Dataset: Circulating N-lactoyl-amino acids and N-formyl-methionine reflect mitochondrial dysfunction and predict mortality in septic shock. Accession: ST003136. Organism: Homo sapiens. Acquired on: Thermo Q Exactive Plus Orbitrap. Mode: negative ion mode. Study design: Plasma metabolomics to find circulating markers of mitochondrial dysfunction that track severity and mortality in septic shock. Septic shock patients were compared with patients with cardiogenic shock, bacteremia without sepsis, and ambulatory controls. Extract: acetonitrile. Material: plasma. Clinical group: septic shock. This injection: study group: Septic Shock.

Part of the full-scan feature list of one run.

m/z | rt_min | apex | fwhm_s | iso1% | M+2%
637.179 | 3.73 | 1.0e5 | 5 | - | -
90.011 | 3.73 | 1.0e5 | 11 | - | -
120.049 | 3.73 | 9.4e4 | 12 | - | -
121.044 | 3.73 | 8.5e4 | 9 | - | -
108.920 | 3.73 | 8.3e4 | 25 | - | -
220.062 | 3.73 | 6.9e4 | 11 | - | -
498.991 | 3.73 | 6.1e4 | 9 | - | -
328.484 | 3.73 | 6.0e4 | 14 | - | -
329.483 | 3.73 | 6.0e4 | 16 | - | -
273.125 | 3.73 | 5.6e4 | 12 | - | -
196.843 | 3.73 | 4.4e4 | 32 | - | -
170.046 | 3.73 | 4.2e4 | 9 | - | -
248.980 | 3.73 | 3.9e4 | 15 | - | -
154.026 | 3.73 | 3.8e4 | 11 | - | -
128.035 | 3.75 | 9.4e5 | 11 | - | -
88.004 | 3.75 | 9.4e5 | 12 | - | -
142.051 | 3.75 | 7.9e5 | 15 | 13 | -
105.053 | 3.75 | 7.2e5 | 5 | - | -
129.036 | 3.75 | 7.0e5 | 5 | - | -
158.082 | 3.75 | 6.6e5 | 5 | - | -
263.022 | 3.75 | 6.3e5 | 5 | - | -
145.051 | 3.75 | 6.2e5 | 10 | - | -
112.986 | 3.75 | 5.9e5 | 12 | - | -
222.077 | 3.75 | 5.0e5 | 5 | - | -
103.044 | 3.75 | 4.7e5 | 6 | - | -
105.044 | 3.75 | 4.5e5 | 4 | - | -
94.981 | 3.75 | 3.8e5 | 5 | - | -
144.067 | 3.75 | 3.6e5 | 12 | - | -
139.017 | 3.75 | 3.5e5 | 5 | - | -
311.071 | 3.75 | 3.4e5 | 5 | - | -
112.015 | 3.75 | 2.8e5 | 13 | - | -
217.086 | 3.75 | 2.7e5 | 4 | - | -
251.021 | 3.75 | 2.7e5 | 6 | - | -
130.051 | 3.75 | 2.7e5 | 15 | - | -
126.031 | 3.75 | 2.6e5 | 13 | - | -
132.055 | 3.75 | 2.6e5 | 4 | - | -
273.008 | 3.75 | 2.5e5 | 4 | - | -
79.957 | 3.75 | 2.2e5 | 5 | - | -
178.051 | 3.75 | 2.1e5 | 12 | - | -
182.028 | 3.75 | 2.1e5 | 5 | - | -
